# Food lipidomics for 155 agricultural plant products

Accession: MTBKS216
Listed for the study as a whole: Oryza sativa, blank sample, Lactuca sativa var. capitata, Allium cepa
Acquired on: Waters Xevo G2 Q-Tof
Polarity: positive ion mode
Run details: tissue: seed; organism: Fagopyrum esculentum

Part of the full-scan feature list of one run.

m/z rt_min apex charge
111.091 11.91 7.0e2 -
187.129 11.91 6.6e2 -
123.087 11.91 5.9e2 -
188.955 11.91 1.0e3 -
716.536 11.91 7.8e2 -
413.266 11.91 7.4e2 -
103.112 11.91 1.3e3 -
193.144 11.91 1.3e3 -
420.321 11.91 1.2e3 -
719.545 11.91 8.1e2 -
309.226 11.91 8.0e2 -
255.156 11.92 7.1e2 -
716.514 11.92 6.7e2 -
1043.978 11.92 6.1e2 -
211.136 11.92 7.1e2 -
190.958 11.93 1.5e3 -
441.301 11.93 6.7e2 -
181.123 11.93 6.4e2 -
293.196 11.93 6.0e2 -
420.313 11.93 1.4e3 -
227.131 11.93 1.4e3 -
338.341 11.94 7.0e2 -
1057.967 11.94 6.2e2 -
195.127 11.94 8.0e2 -
102.092 11.94 6.8e2 -
413.271 11.94 6.2e2 -
187.133 11.94 8.7e2 -
444.405 11.94 8.2e2 -
427.384 11.95 1.7e3 -
129.105 11.95 1.3e3 -
156.117 11.95 5.8e2 -
227.128 11.95 1.2e3 -
193.141 11.96 8.8e2 -
151.096 11.96 1.3e3 -
169.121 11.96 6.9e2 -
716.509 11.97 1.0e3 -
188.958 11.98 1.5e3 -
449.345 11.98 1.0e3 -
183.105 11.98 7.8e2 -
275.160 11.98 6.3e2 -
371.317 11.98 9.3e2 -
1042.975 11.98 8.4e2 -
433.320 11.98 7.0e2 -
1057.963 11.99 5.8e2 -
171.103 11.99 9.3e2 -
205.089 11.99 7.9e2 -
293.171 11.99 7.1e2 -
478.386 11.99 7.1e2 -
211.131 12.00 6.8e2 -
1196.119 12.00 5.9e2 1
1043.982 12.00 8.2e2 -
1068.987 12.00 6.4e2 1
293.198 12.00 5.9e2 -
190.953 12.01 9.0e2 -
207.159 12.01 9.3e2 -
171.152 12.01 9.0e2 -
157.091 12.01 6.1e2 -
848.773 12.01 7.2e2 -
309.227 12.01 6.2e2 -
237.169 12.01 5.9e2 -
1043.971 12.03 8.9e2 -
123.079 12.03 6.7e2 -
1069.004 12.03 6.1e2 -
874.783 12.04 8.8e2 -
201.115 12.04 6.2e2 -
101.062 12.04 5.8e2 -
169.089 12.04 1.1e3 -
195.134 12.04 6.3e2 -
183.106 12.04 5.9e2 -
716.517 12.05 6.6e2 -
267.126 12.05 1.0e3 -
413.266 12.05 1.0e3 -
400.347 12.05 6.5e2 -
477.365 12.05 5.8e2 -
449.335 12.06 7.7e2 -
900.803 12.06 6.1e2 -
444.401 12.06 9.6e2 -
111.093 12.06 7.0e2 -
450.337 12.06 6.1e2 -
309.229 12.06 5.9e2 -
1042.967 12.07 1.1e3 -
164.962 12.07 5.8e2 -
195.119 12.07 8.6e2 -
183.102 12.09 9.8e2 -
102.094 12.09 7.6e2 -
211.135 12.09 6.9e2 -
280.159 12.09 6.6e2 -
226.183 12.09 7.0e2 -
139.047 12.09 6.9e2 -
449.331 12.10 1.1e3 -
229.145 12.10 7.9e2 -
225.112 12.10 6.2e2 -
413.269 12.10 8.3e2 -
199.092 12.10 6.5e2 -
155.106 12.11 7.6e2 -
848.779 12.11 6.3e2 -
444.407 12.12 8.3e2 -
201.112 12.12 7.4e2 -
167.034 12.12 5.9e2 -
399.349 12.12 1.2e3 -
211.132 12.12 9.7e2 -
156.113 12.12 7.5e2 -
205.089 12.12 7.4e2 -
129.103 12.12 1.6e3 -
274.171 12.12 8.2e2 -
183.099 12.13 8.0e2 -
207.160 12.13 7.4e2 -
874.787 12.14 1.1e3 -
201.115 12.15 8.5e2 -
901.790 12.15 7.7e2 -
226.181 12.15 6.0e2 -
125.096 12.16 9.7e2 -
195.123 12.16 8.6e2 -
450.352 12.17 1.6e3 -
260.151 12.17 7.3e2 -
117.093 12.17 6.4e2 -
183.103 12.17 1.2e3 -
267.152 12.17 6.4e2 -
205.084 12.18 8.3e2 -
165.092 12.18 6.2e2 -
190.959 12.18 1.5e3 -
128.108 12.18 6.7e2 -
155.108 12.18 6.4e2 -
428.379 12.19 9.2e2 -
310.230 12.19 7.8e2 -
114.093 12.19 6.8e2 -
207.161 12.19 1.3e3 -
211.135 12.20 1.0e3 -
293.171 12.20 7.1e2 -
187.099 12.20 6.1e2 -
449.330 12.21 1.3e3 -
102.092 12.21 6.6e2 -
205.089 12.21 6.1e2 -
427.380 12.22 1.8e3 -
151.100 12.22 1.2e3 -
399.352 12.22 1.1e3 -
244.184 12.22 7.7e2 -
444.410 12.22 6.5e2 -
251.189 12.22 1.7e3 -
185.121 12.22 6.6e2 -
119.089 12.22 6.2e2 -
183.101 12.23 8.7e2 -
130.156 12.24 1.3e3 -
151.096 12.24 1.2e3 -
718.528 12.24 1.1e3 -
875.803 12.24 5.9e2 -
427.378 12.25 1.8e3 -
420.316 12.25 1.5e3 -
449.339 12.25 1.1e3 1
309.229 12.25 9.8e2 -
185.117 12.25 8.4e2 -
171.149 12.26 1.7e3 -
237.175 12.26 9.0e2 -
190.957 12.27 1.6e3 -
167.069 12.27 6.5e2 -
227.129 12.27 1.2e3 -
123.082 12.27 6.0e2 -
155.104 12.28 1.1e3 -
205.085 12.28 9.8e2 -
428.376 12.28 8.2e2 -
444.395 12.28 9.4e2 -
413.268 12.29 7.4e2 -
449.349 12.29 7.4e2 -
102.093 12.30 7.9e2 -
199.172 12.30 6.2e2 -
111.091 12.30 6.6e2 -
449.332 12.31 9.0e2 -
436.342 12.31 7.0e2 -
157.086 12.32 6.7e2 -
399.340 12.33 8.2e2 -
195.134 12.33 6.1e2 -
188.957 12.33 1.7e3 -
139.048 12.33 8.0e2 -
183.096 12.34 8.2e2 -
190.958 12.34 1.5e3 -
428.373 12.35 7.1e2 -
155.106 12.35 7.0e2 -
876.801 12.35 6.3e2 -
420.319 12.35 1.6e3 -
449.342 12.35 1.1e3 -
193.142 12.36 1.3e3 -
198.156 12.36 6.5e2 -
477.373 12.36 6.3e2 -
163.134 12.36 6.2e2 -
229.142 12.36 7.2e2 -
485.432 12.36 6.7e2 -
393.284 12.36 6.6e2 -
309.224 12.37 6.2e2 -
114.092 12.37 8.1e2 -
245.135 12.37 7.2e2 -
371.314 12.37 1.0e3 -
151.101 12.37 6.4e2 -
213.147 12.38 1.2e3 -
167.036 12.38 7.2e2 -
153.089 12.38 6.2e2 -
171.151 12.38 9.2e2 -
702.519 12.39 8.1e2 -
171.147 12.39 1.3e3 -
183.100 12.39 9.5e2 -
428.381 12.39 7.7e2 -
217.111 12.39 7.7e2 -
874.777 12.39 6.1e2 -
834.760 12.40 6.9e2 -
251.189 12.40 1.6e3 -
157.088 12.41 7.9e2 -
421.313 12.41 7.3e2 -
239.126 12.41 6.5e2 -
393.291 12.41 6.1e2 -
262.163 12.41 6.0e2 -
183.104 12.43 8.3e2 -
157.086 12.43 7.3e2 -
393.280 12.43 6.8e2 -
227.124 12.44 1.8e3 -
250.177 12.44 7.5e2 -
413.262 12.44 7.4e2 -
420.319 12.45 1.9e3 1
169.087 12.45 1.4e3 -
207.162 12.45 6.2e2 -
444.406 12.46 1.1e3 -
123.078 12.46 6.4e2 -
237.173 12.47 7.8e2 -
157.091 12.47 7.7e2 -
413.268 12.47 9.1e2 -
293.175 12.47 6.7e2 -
193.142 12.48 1.0e3 -
399.341 12.48 1.4e3 -
107.070 12.48 6.8e2 -
193.146 12.49 1.1e3 -
449.331 12.49 9.0e2 -
420.326 12.50 1.3e3 -
371.310 12.50 1.2e3 -
902.813 12.50 7.4e2 -
179.102 12.50 6.3e2 -
211.132 12.51 9.9e2 -
157.086 12.51 6.1e2 -
151.097 12.51 1.3e3 -
171.132 12.51 6.3e2 -
239.131 12.51 6.1e2 -
139.042 12.51 7.1e2 -
229.142 12.51 6.2e2 -
171.149 12.53 1.1e3 -
444.399 12.53 1.0e3 -
428.376 12.53 6.7e2 -
420.318 12.53 1.8e3 -
1018.991 12.53 6.3e2 -
190.960 12.53 1.5e3 -
166.961 12.54 8.5e2 -
399.341 12.54 1.2e3 -
371.316 12.55 1.1e3 -
227.196 12.55 6.3e2 -
213.112 12.55 6.4e2 -
211.168 12.55 6.0e2 -
427.376 12.56 1.9e3 1
399.350 12.57 1.1e3 -
444.402 12.57 1.0e3 -
183.103 12.57 9.3e2 -
428.377 12.57 6.1e2 -
227.128 12.58 1.5e3 -
260.147 12.58 8.6e2 -
187.099 12.58 7.2e2 -
213.149 12.58 6.3e2 -
211.135 12.59 8.2e2 -
151.098 12.59 1.2e3 -
413.276 12.59 6.4e2 -
188.959 12.60 1.8e3 -
171.151 12.60 1.0e3 -
205.086 12.60 6.6e2 -
269.136 12.60 6.5e2 -
716.514 12.60 9.8e2 -
199.168 12.61 6.0e2 -
478.357 12.61 8.7e2 -
130.161 12.61 6.0e2 -
241.144 12.62 7.6e2 -
209.115 12.62 6.3e2 -
111.093 12.62 6.2e2 -
371.305 12.63 9.4e2 -
117.089 12.63 8.2e2 -
309.229 12.63 8.1e2 -
171.102 12.63 8.2e2 -
413.265 12.64 8.5e2 -
197.117 12.64 6.9e2 -
309.222 12.64 6.5e2 -
237.166 12.64 6.4e2 -
156.114 12.64 5.9e2 -
211.098 12.64 6.8e2 -
449.341 12.65 6.9e2 -
114.094 12.65 6.4e2 -
255.154 12.66 7.6e2 -
371.316 12.66 6.3e2 -
399.349 12.67 9.4e2 -
267.155 12.67 6.2e2 -
167.111 12.67 5.9e2 -
185.119 12.67 7.4e2 -
195.126 12.68 9.7e2 -
199.170 12.68 6.9e2 -
444.401 12.68 6.3e2 -
207.163 12.69 8.9e2 -
204.123 12.69 7.1e2 -
102.092 12.69 6.0e2 -
239.126 12.69 5.9e2 -
420.317 12.70 1.6e3 -
227.126 12.70 1.2e3 -
225.111 12.70 7.2e2 -
253.143 12.70 6.3e2 -
217.107 12.70 5.9e2 -
211.132 12.71 8.9e2 -
288.184 12.71 7.2e2 -
157.083 12.71 7.9e2 -
371.314 12.71 7.0e2 -
195.127 12.72 6.8e2 -
117.090 12.72 6.7e2 -
444.412 12.72 6.2e2 -
269.248 12.72 6.8e2 -
229.144 12.73 9.9e2 -
171.151 12.73 8.6e2 -
209.116 12.73 6.7e2 -
205.087 12.73 7.9e2 -
157.086 12.73 6.6e2 -
246.170 12.74 6.0e2 -
255.117 12.74 7.0e2 -
193.143 12.75 1.0e3 -
171.147 12.75 1.4e3 -
267.158 12.76 6.8e2 -
149.021 12.76 1.2e3 -
211.134 12.76 1.1e3 -
413.263 12.76 7.1e2 -
130.160 12.76 6.8e2 -
267.121 12.76 6.3e2 -
225.113 12.77 5.9e2 -
197.080 12.78 7.9e2 -
185.120 12.78 6.4e2 -
251.186 12.78 1.9e3 -
190.958 12.78 1.6e3 -
144.982 12.79 9.7e2 -
427.363 12.79 7.2e2 -
199.170 12.79 7.5e2 -
201.113 12.79 7.3e2 -
183.102 12.80 1.3e3 -
195.120 12.80 8.4e2 -
215.130 12.80 6.4e2 -
239.131 12.80 7.5e2 -
183.139 12.81 7.2e2 -
146.980 12.81 6.9e2 -
151.094 12.82 9.5e2 -
123.081 12.82 1.1e3 -
427.375 12.82 9.2e2 -
171.104 12.82 8.6e2 -
269.134 12.83 7.4e2 -
246.173 12.83 1.0e3 -
195.125 12.83 6.9e2 -
171.100 12.84 1.3e3 -
253.107 12.84 8.2e2 -
101.061 12.84 8.0e2 -
195.100 12.84 6.3e2 -
392.283 12.85 8.1e2 -
272.152 12.85 6.8e2 -
115.075 12.85 6.3e2 -
215.025 12.85 1.3e3 -
525.863 12.86 1.5e3 -
498.843 12.86 1.4e3 -
467.795 12.86 1.3e3 -
573.909 12.86 8.0e2 -
167.107 12.86 7.7e2 -
553.895 12.86 1.2e3 -
171.102 12.86 7.8e2 -
209.117 12.86 7.0e2 -
207.164 12.86 6.0e2 -
539.877 12.87 1.2e3 -
114.088 12.87 5.9e2 -
211.099 12.87 9.8e2 -
302.199 12.87 7.6e2 -
260.150 12.87 7.6e2 -
183.104 12.88 1.6e3 -
157.089 12.88 1.2e3 -
211.096 12.88 6.6e2 -
211.131 12.89 1.5e3 1
229.109 12.89 6.1e2 -
139.050 12.90 1.2e3 -
255.160 12.90 7.1e2 -
260.146 12.91 1.1e3 -
223.131 12.91 6.1e2 -
245.149 12.91 1.2e3 -
228.193 12.92 1.1e3 -
211.095 12.92 1.0e3 -
239.132 12.92 8.8e2 -
156.078 12.92 8.6e2 -
213.115 12.92 1.0e3 -
204.124 12.92 6.6e2 -
155.069 12.94 9.4e2 -
253.143 12.94 7.2e2 -
213.147 12.94 1.0e3 -
157.085 12.94 8.9e2 -
209.117 12.94 8.3e2 -
288.189 12.94 7.2e2 -
267.159 12.94 6.5e2 -
151.099 12.94 5.9e2 -
167.069 12.94 5.8e2 -
188.956 12.95 1.5e3 -
229.147 12.95 9.1e2 -
260.151 12.95 6.8e2 -
